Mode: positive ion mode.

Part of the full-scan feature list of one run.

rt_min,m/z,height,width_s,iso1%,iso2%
15.83,147.940,3.1e1,7,-,-
15.85,406.947,4.9e1,7,-,-
15.87,408.951,5.9e1,6,-,-
15.87,282.291,2.8e1,11,-,-
15.87,395.240,2.5e1,5,-,-
15.88,143.965,3.1e1,18,-,-
15.90,147.943,3.0e1,5,-,-
15.92,143.968,4.4e1,22,-,-
15.97,111.023,5.5e1,7,-,-
15.98,338.354,7.1e1,6,-,-
16.02,284.309,2.0e2,5,22,-
16.09,310.324,1.4e2,5,-,-
16.12,338.360,5.1e1,17,-,-
16.12,111.025,4.3e1,10,-,-
16.12,271.288,2.8e1,11,-,-
16.14,149.941,3.5e1,43,-,-
16.29,170.103,2.5e1,23,-,-
16.39,147.940,3.7e1,47,-,-
16.55,101.075,1.9e2,121,9,-
16.75,391.299,7.6e1,6,-,-
16.90,610.208,5.4e1,8,-,-
16.90,611.217,4.4e1,5,-,-
16.90,612.205,2.5e1,8,48,48
16.97,147.938,2.5e1,10,-,-
17.06,536.191,1.4e2,5,-,-
17.06,538.183,6.0e1,5,-,-
17.07,338.358,1.4e2,6,-,-
17.07,228.206,3.8e1,5,-,-
17.12,147.941,2.5e1,32,-,-
17.14,149.941,2.8e1,14,-,-
17.21,144.992,2.7e1,14,15,-
17.31,102.098,2.6e1,12,-,-
17.60,147.942,2.5e1,15,-,-
17.62,102.096,6.6e1,11,-,-
17.62,102.134,5.2e1,5,-,-
17.63,102.132,4.2e1,7,-,-
17.72,430.937,2.9e1,6,-,-
17.74,226.964,7.1e1,8,-,-
17.74,362.946,2.5e1,6,-,-
17.82,144.983,1.9e2,5,-,-
17.82,482.845,8.3e1,4,-,-
17.84,137.973,1.4e2,8,-,-
17.84,101.514,1.1e2,7,-,-
17.84,410.812,5.1e1,5,-,-
17.85,154.977,1.5e2,11,-,-
17.85,125.972,1.1e2,7,-,-
17.85,100.018,7.6e1,14,-,-
17.85,110.981,5.4e1,7,-,-
17.85,153.966,4.4e1,8,-,-
17.85,155.979,3.5e1,14,-,-
17.87,140.961,2.1e2,11,-,-
17.87,108.969,8.3e1,10,-,-
17.87,179.001,5.0e1,11,-,-
17.87,126.977,4.5e1,7,-,-
17.87,296.888,2.6e1,9,-,-
17.89,225.901,2.8e1,9,-,-
17.91,142.972,7.8e1,15,-,-
17.91,306.904,7.5e1,8,-,-
17.91,265.883,3.5e1,5,-,-
17.92,139.975,5.7e1,5,-,-
17.94,113.967,4.9e2,17,-,-
17.94,145.939,1.4e2,18,-,-
17.94,408.805,1.3e2,12,-,-
17.94,259.888,6.7e1,6,-,-
17.94,111.976,6.1e1,13,-,-
17.94,136.468,4.0e1,11,-,-
17.94,242.903,3.0e1,7,-,-
17.96,141.965,5.5e2,16,-,-
17.96,303.897,1.7e2,10,-,-
17.96,246.875,1.3e2,12,-,-
17.96,112.963,1.2e2,14,-,-
17.96,114.975,1.2e2,16,-,-
17.96,263.880,7.1e1,12,-,-
17.96,410.807,6.2e1,13,-,-
17.96,156.976,5.7e1,17,-,-
17.96,155.010,4.2e1,15,-,-
17.96,136.466,4.0e1,7,-,-
17.97,453.806,1.6e2,11,-,-
17.97,159.976,8.5e1,15,-,-
17.97,262.877,6.9e1,9,-,-
17.97,275.900,6.2e1,12,-,-
17.97,131.982,2.5e1,14,-,-
17.99,158.968,5.0e2,23,-,-
17.99,128.959,1.2e2,21,-,-
17.99,182.985,8.2e1,11,-,-
17.99,117.942,8.2e1,21,-,-
17.99,261.876,4.3e1,12,-,-
17.99,451.809,3.9e1,7,-,-
17.99,409.800,2.5e1,11,-,-
18.01,130.973,1.5e2,19,18,-
18.01,523.709,2.9e1,10,-,-
18.01,185.932,2.5e1,10,-,-
18.02,300.876,6.6e1,15,-,-
18.02,515.700,2.5e1,11,-,-
18.06,253.872,3.2e1,13,-,-
18.06,402.770,2.9e1,7,-,-
18.08,291.844,2.9e1,6,-,-
18.09,301.873,6.5e1,16,-,-
18.09,259.866,5.7e1,14,-,-
18.11,446.787,2.9e1,14,-,-
18.13,302.870,7.2e1,12,-,-
18.16,185.993,2.6e1,14,-,-
18.28,142.970,2.8e1,8,-,-
18.33,139.994,4.0e1,35,-,-
18.38,117.969,2.8e1,11,-,-
18.53,142.996,2.9e1,15,-,-
18.60,154.977,4.2e1,5,-,-
18.60,297.098,2.8e1,15,-,-
18.64,128.959,3.1e1,14,-,-
18.64,140.959,2.6e1,17,-,-
18.69,154.975,2.7e1,40,-,-
18.77,182.971,3.2e1,43,22,-
18.84,142.999,2.9e1,27,-,-
18.89,139.995,3.9e1,33,-,-
18.94,297.098,2.7e1,18,-,-
18.98,184.996,7.5e1,11,-,-
19.11,141.004,5.9e1,28,-,-
19.13,141.965,9.5e1,7,-,-
19.16,114.967,3.7e1,11,-,-
19.35,186.975,7.8e1,26,-,-
